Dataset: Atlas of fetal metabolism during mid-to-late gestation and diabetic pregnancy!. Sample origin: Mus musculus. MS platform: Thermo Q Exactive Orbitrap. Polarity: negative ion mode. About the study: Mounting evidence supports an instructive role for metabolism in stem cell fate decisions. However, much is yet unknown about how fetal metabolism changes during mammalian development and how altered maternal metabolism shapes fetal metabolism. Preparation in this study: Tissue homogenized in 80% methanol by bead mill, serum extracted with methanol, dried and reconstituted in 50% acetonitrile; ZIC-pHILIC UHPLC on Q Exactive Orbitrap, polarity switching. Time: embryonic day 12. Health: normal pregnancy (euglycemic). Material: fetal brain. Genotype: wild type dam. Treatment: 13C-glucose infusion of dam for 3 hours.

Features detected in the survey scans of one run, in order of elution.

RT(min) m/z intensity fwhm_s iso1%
22.98 388.8893 1.3e4 27 -
22.98 233.9225 1.1e4 37 -
22.98 547.9519 1.1e4 106 -
22.98 99.0067 1.0e4 86 -
23.03 205.1579 4.3e4 24 -
23.03 123.9002 2.8e4 45 -
23.03 105.9341 2.4e4 33 -
23.03 133.0639 2.3e4 20 -
23.03 184.9508 2.3e4 220 -
23.03 336.3251 1.6e4 20 -
23.03 278.1857 1.6e4 17 -
23.03 176.8414 1.5e4 17 -
23.03 156.9532 1.1e4 40 -
23.03 210.9299 1.1e4 35 -
23.09 114.9344 5.1e4 125 -
23.09 248.9715 4.1e4 17 -
23.09 233.1893 3.4e4 13 -
23.09 167.1171 2.7e4 27 -
23.09 116.9325 2.3e4 150 -
23.09 160.9096 2.2e4 27 -
23.09 166.0288 2.0e4 68 -
23.09 158.9097 1.7e4 24 -
23.09 358.8781 1.6e4 153 -
23.09 219.1381 1.3e4 121 -
23.09 167.0804 1.0e4 24 -
23.09 398.8701 1.0e4 203 -
23.09 330.8577 9.6e3 23 -
23.14 191.0178 5.7e4 70 20
23.14 235.9518 4.4e4 41 -
23.14 343.0612 2.7e4 67 -
23.14 163.1108 2.6e4 17 -
23.14 94.9685 1.9e4 112 -
23.14 94.9816 1.1e4 57 -
23.20 120.0436 2.3e4 35 -
23.20 306.0745 9.5e3 36 -
23.26 182.9957 1.6e4 83 -
23.26 126.9031 1.1e4 102 -
23.32 411.0871 3.4e4 63 -
23.44 139.0051 3.6e4 62 -
23.44 183.0280 2.3e4 66 -
23.44 200.9100 1.4e4 104 -
23.50 278.9267 9.5e3 97 -
23.55 79.9552 2.7e4 102 -
23.55 186.9316 2.5e4 125 -
23.55 166.0590 1.7e4 119 -
23.55 186.5162 1.0e4 69 -
23.62 336.8963 3.6e4 164 -
23.62 398.0185 1.8e4 89 -
23.62 124.0054 1.6e4 100 -
23.62 133.0123 1.4e4 105 -
23.68 136.9404 1.3e4 129 -
23.74 106.0392 1.0e5 14 -
23.74 396.0231 3.8e4 125 -
23.74 184.9856 2.5e4 36 -
23.74 166.0752 2.1e4 98 -
23.74 94.9756 1.1e4 58 -
23.74 95.0233 1.0e4 65 -
23.80 440.8693 9.8e3 137 -
23.85 184.9362 6.7e4 153 -
23.85 182.9794 2.1e4 64 -
23.85 167.0517 1.7e4 91 -
23.85 138.9420 1.1e4 147 -
23.85 94.9819 9.9e3 36 -
23.92 109.9400 1.6e4 136 -
23.92 335.8999 1.1e4 150 -
23.98 94.9689 1.8e4 132 -
23.98 258.1119 1.0e4 147 -
24.04 182.9346 8.4e4 36 -
24.04 139.9362 5.1e4 115 -
24.04 184.9314 2.6e4 155 -
24.04 257.9230 2.2e4 203 -
24.04 374.0413 1.6e4 108 -
24.04 259.9191 1.5e4 176 -
24.04 135.9259 1.0e4 90 -
24.10 275.9334 2.0e4 185 -
24.10 182.9413 1.7e4 133 -
24.10 182.9962 1.5e4 69 -
24.10 141.9358 1.4e4 122 -
24.16 182.9545 6.4e4 252 -
24.16 99.0066 1.0e4 115 -
24.22 241.0703 1.3e4 185 -
24.22 77.0127 1.2e4 122 -
24.22 130.0935 1.1e4 61 -
24.28 182.9865 8.4e4 58 -
24.28 167.0517 2.0e4 40 -
24.34 104.9982 1.6e4 224 -
24.34 449.1998 1.1e4 165 -
24.40 379.9064 1.0e4 126 -
24.40 137.0256 9.6e3 136 -
24.46 241.9632 1.3e4 182 -
24.46 277.9296 1.3e4 252 -
24.52 309.1691 1.1e4 32 -
24.58 248.5799 1.2e4 225 -
24.58 184.9264 9.4e3 33 -
24.64 184.9868 2.9e4 75 -
24.64 184.9507 2.4e4 119 -
24.64 297.9153 2.0e4 248 -
24.64 301.9297 1.0e4 97 -
24.64 200.9493 1.0e4 150 -
24.70 242.9595 2.2e4 151 -
24.70 182.9957 1.8e4 93 -
24.70 182.9261 9.9e3 86 -
24.76 182.9737 2.8e4 79 -
24.76 166.0756 2.7e4 83 -
24.76 183.0279 2.3e4 29 -
24.76 380.9032 1.9e4 140 -
24.76 279.2312 1.0e4 168 -
24.82 182.9863 8.1e4 40 -
24.88 182.9707 6.5e4 458 -
25.00 166.0306 2.2e4 50 -
25.00 302.9261 1.6e4 154 -
25.00 324.9079 9.6e3 61 -
25.06 79.9552 2.8e4 32 -
25.12 166.0642 2.0e4 417 -
25.18 182.9455 2.1e4 65 -
25.18 309.1691 1.1e4 57 -
25.24 149.0588 1.1e4 287 -
25.24 146.9855 1.0e4 103 -
25.30 182.9336 7.4e4 22 -
25.30 182.9553 6.3e4 25 9
25.30 184.9300 2.2e4 25 -
25.30 167.0517 2.1e4 43 -
25.36 166.0451 2.2e4 157 -
25.42 182.9546 6.4e4 90 -
25.48 185.0262 1.1e4 25 -
25.53 182.9707 5.9e4 60 -
25.53 94.9911 3.0e4 28 -
25.53 182.9978 1.4e4 82 -
25.53 237.1325 1.3e4 28 -
25.53 94.9689 1.2e4 142 -
25.60 182.9361 8.0e4 81 -
25.60 166.0294 2.6e4 102 -
25.65 182.9865 8.2e4 57 -
25.65 184.9322 2.6e4 67 -
25.65 166.0641 1.9e4 56 -
25.71 167.0518 2.3e4 32 -
25.77 83.0233 1.0e4 32 -
25.83 187.1319 1.2e4 203 -
25.95 182.8963 4.0e4 18 -
25.95 184.8924 1.2e4 32 -
26.01 182.9555 6.5e4 74 -
26.01 106.9418 2.6e4 42 -
26.01 103.9184 2.3e4 28 -
26.01 146.9242 1.1e4 53 -
26.18 182.9448 2.6e4 28 -
26.18 167.0518 2.2e4 32 -
26.18 221.9342 9.8e3 157 -
26.24 182.9537 6.9e4 88 -
26.24 94.9912 2.5e4 84 -
26.30 182.9782 2.8e4 28 -
26.36 166.0761 2.8e4 91 -
26.36 166.0261 1.2e4 28 -
26.66 182.9413 1.2e4 38 -
26.77 184.9301 1.9e4 56 -
26.77 77.0127 1.5e4 77 -
26.89 182.9372 7.0e4 24 -
27.00 184.9869 2.9e4 87 -
27.06 116.9266 3.1e4 24 -
27.17 125.0225 1.0e4 141 -
27.23 167.0518 2.3e4 52 -
27.35 166.0379 1.3e4 94 -
27.40 184.9359 2.8e4 49 -
27.40 166.0740 2.4e4 21 -
27.64 167.0516 1.9e4 14 -
